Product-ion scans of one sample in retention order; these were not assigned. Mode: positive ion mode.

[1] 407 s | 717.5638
m/z,интенсивность
51.9860,0.053
135.1091,0.191
143.0985,0.082
153.1211,0.574
154.1237,0.095
171.1313,1.000
172.1358,0.184
184.0667,0.401
189.1440,0.287
190.1464,0.057
319.2041,0.054
341.2620,0.116
359.2745,0.215
715.3926,0.157

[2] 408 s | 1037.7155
m/z,интенсивность
111.0368,0.208
153.1204,0.198
171.1314,0.397
189.1420,0.424
199.1665,0.287
293.1172,0.247
359.2750,1.000
387.3118,0.333
388.3122,0.198
399.2143,0.410
400.2196,0.220
527.3141,0.570
528.3203,0.638
530.3267,0.210

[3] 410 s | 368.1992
m/z,интенсивность
124.8891,0.562
135.1116,1.000
153.1205,0.827
158.1105,0.545
181.1542,0.926
185.0012,0.777
187.0208,0.537
189.0506,0.545
194.1098,0.827
203.0176,0.703
203.0924,0.735
255.1156,0.628
299.0743,0.793
324.3258,0.769

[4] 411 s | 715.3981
m/z,интенсивность
184.0667,0.576
313.1740,0.390
357.1076,0.357
379.1647,0.343
399.2156,1.000
400.2148,0.576
409.1729,0.714
438.3262,0.324
537.2352,0.381
547.2418,0.300
566.2466,0.310
577.5159,0.367
589.3196,0.428
648.4194,0.324

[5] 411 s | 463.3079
m/z,интенсивность
111.0388,0.800
124.9848,0.816
142.0510,1.000
177.0783,0.923
192.2318,0.954
192.9760,0.846
209.1307,0.877
281.1620,0.816
342.2505,0.938
351.0965,0.861
385.0671,0.923
419.2077,0.861
422.2480,0.877
457.8156,0.816

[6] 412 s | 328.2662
m/z,интенсивность
119.0788,0.164
159.0607,1.000
172.0695,0.269
173.0737,0.275
175.0565,0.206
184.0708,0.414
185.0782,0.222
186.0848,0.248
186.2222,0.164
187.0863,0.158
187.2251,0.158
214.1381,0.161
273.1317,0.164
326.2439,0.898

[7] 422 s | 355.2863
m/z,интенсивность
111.9779,0.236
121.0567,0.396
122.0087,0.288
127.0306,0.268
128.0147,0.220
132.0943,0.224
150.9654,0.212
159.0603,1.000
164.1004,0.260
171.0282,0.216
173.0782,0.216
285.9932,0.240
340.3553,0.288
348.3951,0.236

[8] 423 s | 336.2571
m/z,интенсивность
93.0629,0.113
107.0793,0.094
109.0601,0.151
138.9921,0.091
144.0739,0.109
165.0858,0.091
185.0047,0.099
185.0760,0.146
195.0768,0.150
198.0854,0.092
224.1237,1.000
225.1271,0.252
255.1224,0.192
286.0809,0.092

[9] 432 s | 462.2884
m/z,интенсивность
135.0492,0.427
147.1108,0.433
163.1106,0.373
181.1186,0.633
182.1228,0.600
207.0557,0.427
208.1256,0.707
226.1376,0.553
248.1220,0.413
250.1324,0.393
290.1307,0.967
351.1563,0.620
402.2582,1.000
447.7908,0.420

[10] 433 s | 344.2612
m/z,интенсивность
146.0610,0.374
148.0631,0.387
159.0645,0.529
162.0494,0.903
172.0662,0.561
173.0822,0.497
187.0835,0.387
188.0630,0.335
214.1206,0.394
221.0997,0.406
233.1586,0.471
294.1017,0.335
325.2038,0.639
342.2393,1.000

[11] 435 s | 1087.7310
m/z,интенсивность
181.1595,0.046
369.3017,0.053
387.3029,0.089
388.3138,0.057
389.3155,0.069
555.3468,1.000
555.4307,0.041
556.3536,0.266
557.3558,0.101
557.4244,0.049
727.4203,0.178
728.4204,0.049

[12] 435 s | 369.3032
m/z,интенсивность
117.0625,0.647
121.0942,1.000
124.9806,0.647
125.0851,0.682
135.1106,0.918
155.1006,0.682
158.0583,0.789
159.0609,0.741
161.1247,0.718
171.1404,0.718
213.1150,0.671
257.1224,0.753
272.2042,0.659
324.3257,0.847

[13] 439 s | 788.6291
m/z,интенсивность
111.9569,0.074
182.9105,0.068
184.0675,1.000
185.0682,0.159
199.1646,0.067
217.1706,0.081
260.1584,0.063
352.2903,0.066
400.1332,0.066
422.3051,0.068
603.5564,0.072
605.5490,0.761
605.6159,0.110
606.5518,0.508

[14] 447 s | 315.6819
m/z,интенсивность
101.0891,0.528
121.0986,0.486
129.0476,1.000
146.0534,0.764
168.0828,0.493
175.0564,0.743
189.0704,0.664
227.0940,0.621
237.1066,0.557
245.1014,0.978
255.1210,0.671
256.2604,0.528
273.1314,0.721
291.1461,0.743

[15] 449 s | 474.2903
m/z,интенсивность
174.1223,0.399
175.1057,0.444
202.1193,0.540
203.1202,0.394
220.1273,0.641
238.1386,1.000
252.0463,0.323
302.1347,0.465
303.1335,0.384
338.3389,0.652
354.2318,0.318
363.1638,0.560
414.2627,0.490
415.2654,0.874

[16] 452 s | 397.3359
m/z,интенсивность
100.1093,0.548
107.0800,0.613
124.9940,0.559
126.9838,0.602
135.1168,0.645
153.0454,1.000
162.8366,0.548
163.1109,0.559
163.1426,0.602
231.1219,0.602
289.8933,0.634
292.1504,0.591
331.2084,0.602
395.2660,0.559

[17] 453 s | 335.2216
m/z,интенсивность
114.0850,0.048
119.0769,0.050
133.1440,0.054
143.9833,0.051
147.0796,0.051
174.0522,0.056
190.1057,0.052
194.0774,0.084
195.0830,0.051
195.9268,0.054
224.1236,1.000
225.1259,0.115
291.1581,0.050
333.2443,0.058

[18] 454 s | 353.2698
m/z,интенсивность
56.9831,0.455
120.1436,0.455
159.0586,0.372
186.0483,0.479
219.1664,0.364
246.2241,0.405
249.0922,0.355
269.1794,0.446
271.0105,0.430
275.0905,0.405
308.1877,0.372
309.2959,0.421
313.2034,1.000
331.2081,0.735

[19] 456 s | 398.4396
m/z,интенсивность
107.0436,0.284
117.9055,0.284
133.0267,0.279
146.1062,0.310
153.0502,0.474
153.1343,0.316
154.1083,0.279
181.1551,0.295
230.2395,1.000
230.2649,0.337
287.1082,0.316
296.1216,0.358
335.1874,0.305
357.2146,0.289

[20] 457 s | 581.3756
m/z,интенсивность
120.9846,0.294
163.1402,0.388
170.0435,0.304
265.1736,0.537
286.1900,0.304
322.2061,0.430
357.1746,0.383
385.2156,0.402
411.2289,0.420
435.3036,1.000
436.3109,0.570
437.3231,0.476
438.3244,0.374
510.3293,0.290

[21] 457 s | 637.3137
m/z,интенсивность
211.0919,0.177
284.2919,0.180
317.1158,0.185
353.2650,0.242
381.2857,0.171
393.0853,0.295
439.7188,0.183
525.1747,0.332
581.2401,0.980
582.1830,0.194
582.2382,0.497
583.2544,0.278
635.3719,0.211
637.3061,1.000

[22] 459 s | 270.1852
m/z,интенсивность
136.0501,0.211
151.9403,0.219
159.0599,0.562
160.0784,0.223
168.0785,0.234
172.0683,1.000
174.0497,0.254
175.0630,0.438
180.8101,0.230
184.0733,0.504
185.0783,0.520
186.0475,0.426
186.0810,0.355
198.0850,0.223

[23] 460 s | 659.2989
m/z,интенсивность
212.1193,0.563
260.1585,0.409
267.1153,0.444
297.1256,0.423
309.6806,0.578
309.7261,0.437
323.1781,1.000
327.2210,0.458
343.1902,0.669
372.2836,0.430
379.2372,0.415
381.3068,0.634
419.8354,0.415
535.5325,0.451

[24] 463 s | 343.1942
m/z,интенсивность
91.0450,0.505
172.0131,0.632
190.0504,0.537
191.1739,0.611
208.9695,0.590
209.0041,0.516
215.0793,0.516
219.0159,0.632
239.1294,0.653
260.1552,0.621
305.2255,0.590
308.1104,0.526
324.3271,0.537
341.4023,1.000

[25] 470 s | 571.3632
m/z,интенсивность
270.1836,0.582
277.1771,0.339
279.1902,0.854
284.1566,0.364
286.1750,0.540
313.0967,0.607
329.1719,0.799
411.1930,0.452
423.2023,0.531
431.1168,0.293
437.2249,0.368
553.3391,1.000
554.3387,0.352
569.3675,0.301

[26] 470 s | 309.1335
m/z,интенсивность
111.0095,0.450
130.9922,0.417
134.0542,0.442
146.0577,1.000
153.0776,0.433
160.0680,0.408
161.0891,0.692
186.0534,0.450
201.0307,0.408
210.0742,0.525
231.1214,0.525
275.1628,0.450
287.1419,0.442
287.1756,0.458

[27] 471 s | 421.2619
m/z,интенсивность
97.0925,0.196
125.0523,0.283
135.0448,0.186
137.0616,0.196
149.0213,0.245
153.0476,1.000
155.0559,0.189
159.1111,0.211
171.0592,0.711
172.1414,0.199
306.1899,0.205
309.1272,0.370
313.2039,0.292
339.2154,0.342

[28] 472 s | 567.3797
m/z,интенсивность
133.0798,0.373
247.1181,0.312
248.1325,0.307
264.2635,0.320
277.1738,1.000
278.1850,0.592
279.1901,0.829
280.2294,0.320
311.0658,0.285
327.1600,0.619
328.1626,0.373
329.1712,0.540
331.2074,0.338
439.2372,0.290

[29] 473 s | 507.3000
m/z,интенсивность
134.0662,0.386
179.0663,0.772
197.0751,0.640
239.0829,0.444
248.1323,0.381
283.1678,0.561
335.1405,0.481
386.7250,0.333
391.2106,0.333
395.1654,1.000
447.2724,0.497
504.3234,0.772
505.3414,0.672
507.2924,0.778

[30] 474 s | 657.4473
m/z,интенсивность
219.1736,0.139
267.1190,0.956
268.1223,0.157
323.1820,1.000
324.1891,0.250
415.1750,0.330
416.1792,0.127
433.1816,0.258
434.1963,0.142
471.2358,0.270
527.3025,0.328
528.2944,0.123
581.2460,0.120
583.2422,0.094

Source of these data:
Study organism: Bacteria
Instrument: maXis
Sample: method: maXis LC-MS/MS; health: cystic fibrosis; material: bacterial culture; medium: ISP2
Title: CF sputum bacterial isolates
Tags: Cystic Fibrosis isolates
MassIVE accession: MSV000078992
